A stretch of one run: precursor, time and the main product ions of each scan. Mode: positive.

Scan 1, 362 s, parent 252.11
mass_to_charge = { 59.0494, 117.0909, 104.0705, 210.0263, 206.0331, 57.0337, 148.0772, 182.0314, 178.0387, 204.1033, 60.0528, 146.0809, 211.9760, 233.1311, 188.0220, 160.0289, 200.0428, 210.9704, 211.0310, 193.0859, 122.0812, 164.0219, 56.0497, 175.1338, 118.0947, 99.0804, 128.0703, 162.9477, 195.1004, 105.0740 };
i = { 100, 20, 16, 12, 9, 8, 7, 7, 7, 6, 5, 5, 4, 3, 3, 2, 2, 2, 2, 2, 2, 2, 2, 2, 2, 2, 2, 1, 1, 1 };

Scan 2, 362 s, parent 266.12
mass_to_charge = { 104.0705, 164.0495, 206.0334, 207.0187, 219.0915, 200.0765, 182.0602, 178.0388, 201.0795, 220.0754, 218.0871, 207.0373, 181.0757, 249.1027, 144.0630, 162.0607, 224.0439, 219.9830, 176.9720, 196.0489, 202.0746, 193.0769, 134.0811, 122.0809, 209.0786, 178.9876, 174.9927, 56.0496, 219.0191, 160.0278, 100.0754, 160.9761, 161.0772, 132.0657, 115.0758, 105.0739 };
i = { 100, 77, 64, 50, 44, 37, 21, 21, 20, 17, 12, 12, 11, 10, 9, 9, 8, 7, 7, 7, 7, 6, 6, 6, 6, 5, 5, 5, 5, 3, 3, 3, 3, 3, 3, 3 };

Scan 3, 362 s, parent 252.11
mass_to_charge = { 59.0494, 117.0909, 104.0705, 210.0262, 206.0334, 57.0338, 182.0311, 178.0388, 204.1035, 148.0772, 60.0526, 211.9755, 146.0811, 118.0940, 233.1317, 188.0236, 160.0287, 211.0309, 99.0807, 175.1341, 164.0218, 196.0499, 210.9702, 56.0497, 128.0709, 162.9485, 193.0859 };
i = { 100, 18, 15, 11, 10, 7, 7, 6, 5, 5, 4, 4, 4, 3, 3, 2, 2, 2, 2, 2, 2, 2, 2, 2, 2, 1, 1 };

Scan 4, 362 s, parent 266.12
mass_to_charge = { 104.0705, 164.0494, 206.0333, 219.0916, 207.0188, 200.0766, 178.0381, 201.0795, 182.0597, 181.0760, 220.0756, 144.0627, 207.0370, 218.0865, 249.1030, 219.9828, 122.0810, 162.0608, 202.0748, 134.0809, 224.0442, 209.0779, 219.0188, 193.0769, 178.9876, 196.0492, 115.0752, 174.9922, 160.0274, 176.9715, 160.9765, 132.0651, 100.0755, 144.9819, 89.0597, 161.0769 };
i = { 100, 70, 67, 51, 48, 37, 22, 20, 18, 14, 14, 13, 11, 11, 11, 10, 10, 9, 8, 8, 7, 7, 7, 7, 6, 6, 6, 5, 5, 3, 3, 3, 3, 3, 3, 2 };

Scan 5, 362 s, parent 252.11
mass_to_charge = { 59.0494, 117.0909, 104.0706, 210.0262, 206.0337, 182.0314, 57.0338, 148.0773, 204.1038, 178.0383, 60.0527, 146.0810, 211.9769, 164.0207, 188.0243, 200.0430, 211.0312, 233.1321, 56.0498, 175.1339, 118.0947, 193.0862, 160.0289, 99.0807, 128.0706, 210.9689 };
i = { 100, 19, 15, 12, 8, 8, 7, 7, 6, 6, 5, 5, 3, 3, 2, 2, 2, 2, 2, 2, 2, 2, 2, 1, 1, 1 };

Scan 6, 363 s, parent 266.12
mass_to_charge = { 104.0705, 164.0495, 206.0334, 219.0916, 207.0188, 200.0765, 201.0795, 182.0599, 178.0385, 220.0754, 207.0375, 144.0631, 181.0761, 249.1021, 122.0811, 219.9843, 224.0446, 218.0873, 176.9722, 202.0748, 209.0784, 161.0772, 174.9925, 178.9875, 56.0496, 193.0772, 163.0630, 162.0613, 115.0753, 219.0194, 196.0490, 160.9766, 179.0426, 100.0756, 225.9640, 225.0461 };
i = { 100, 69, 66, 45, 40, 40, 21, 19, 19, 16, 13, 13, 10, 10, 10, 10, 9, 9, 8, 7, 7, 6, 6, 6, 4, 3, 3, 3, 3, 3, 3, 3, 3, 3, 2, 2 };

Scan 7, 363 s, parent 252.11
mass_to_charge = { 59.0494, 117.0909, 104.0705, 210.0263, 206.0332, 60.0527, 182.0312, 148.0771, 57.0338, 178.0385, 204.1037, 146.0811, 211.9766, 188.0232, 233.1318, 193.0861, 164.0220, 118.0947, 160.0289, 210.9702, 211.0310, 99.0805, 56.0498, 175.1341, 162.9489, 196.0492 };
i = { 100, 16, 15, 10, 8, 6, 6, 6, 6, 6, 5, 4, 3, 3, 2, 2, 2, 2, 2, 2, 2, 2, 2, 1, 1, 1 };

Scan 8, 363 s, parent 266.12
mass_to_charge = { 104.0705, 164.0495, 206.0335, 200.0766, 207.0186, 219.0912, 178.0386, 201.0792, 182.0596, 181.0757, 220.0742, 207.0372, 224.0451, 122.0809, 249.1021, 219.9842, 144.0630, 162.0609, 209.0781, 218.0878, 176.9716, 202.0742, 193.0768, 100.0754, 178.9872, 174.9925, 160.0280, 219.0197, 225.0255, 132.0657, 193.0034, 89.0600, 144.9825, 196.0489, 226.0005, 170.0662 };
i = { 100, 78, 70, 46, 43, 42, 22, 21, 18, 16, 12, 12, 11, 11, 11, 9, 9, 8, 8, 8, 7, 7, 6, 6, 6, 6, 4, 3, 3, 3, 3, 3, 3, 3, 2, 2 };

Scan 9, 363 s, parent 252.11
mass_to_charge = { 59.0494, 117.0909, 104.0705, 210.0262, 57.0338, 148.0772, 206.0332, 182.0316, 60.0527, 178.0385, 204.1036, 146.0809, 211.9760, 118.0936, 188.0229, 164.0206, 233.1305, 56.0496, 175.1325, 200.0414, 228.0381, 211.0293, 160.0277, 128.0699, 99.0803 };
i = { 100, 17, 12, 10, 7, 7, 6, 6, 6, 5, 4, 3, 3, 2, 2, 2, 2, 2, 2, 1, 1, 1, 1, 1, 1 };

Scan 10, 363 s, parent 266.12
mass_to_charge = { 104.0705, 164.0495, 206.0334, 219.0916, 200.0767, 207.0188, 201.0789, 182.0601, 220.0747, 178.0385, 181.0757, 249.1024, 218.0874, 162.0612, 219.9836, 207.0372, 144.0629, 122.0811, 56.0497, 202.0753, 209.0784, 115.0753, 160.0280, 174.9925, 132.0654, 178.9870, 176.9710, 224.0450, 219.0180, 144.9831, 163.0624, 59.0493, 193.0760, 171.0706, 89.0593, 100.0754 };
i = { 100, 78, 71, 54, 45, 45, 24, 22, 19, 18, 17, 12, 12, 11, 10, 10, 9, 9, 9, 8, 8, 7, 7, 4, 4, 4, 4, 4, 4, 4, 3, 3, 3, 3, 3, 3 };

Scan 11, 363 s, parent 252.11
mass_to_charge = { 59.0494, 117.0909, 104.0705, 210.0262, 57.0337, 60.0527, 206.0332, 182.0313, 204.1032, 148.0774, 178.0382, 211.9765, 146.0810, 118.0940, 164.0204, 211.0309, 193.0863, 188.0240, 128.0709, 99.0805, 233.1319, 196.0505, 162.9486 };
i = { 100, 16, 11, 9, 8, 6, 6, 6, 4, 4, 4, 4, 3, 2, 2, 2, 2, 1, 1, 1, 1, 1, 1 };

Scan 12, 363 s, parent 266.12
mass_to_charge = { 164.0495, 104.0705, 206.0335, 207.0189, 219.0915, 200.0766, 178.0387, 201.0798, 182.0602, 220.0757, 181.0759, 249.1020, 224.0448, 218.0876, 219.9837, 202.0746, 207.0370, 144.0633, 176.9720, 134.0810, 209.0787, 132.0652, 178.9877, 122.0811, 115.0752, 219.0183, 160.0276, 100.0753, 162.0609, 174.9923, 196.0483, 237.9954, 73.0283, 56.0497, 119.0856, 177.0892 };
i = { 100, 94, 85, 58, 52, 44, 26, 24, 22, 20, 16, 15, 13, 13, 13, 11, 11, 10, 10, 10, 9, 9, 8, 8, 8, 7, 7, 7, 4, 4, 4, 3, 3, 3, 3, 3 };

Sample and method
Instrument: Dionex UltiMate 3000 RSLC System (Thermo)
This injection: run type: blank
Study: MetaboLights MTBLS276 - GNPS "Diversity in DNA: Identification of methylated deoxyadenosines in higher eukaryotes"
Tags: blank, Escherichia coli, Xenopus laevis, reference compound
MassIVE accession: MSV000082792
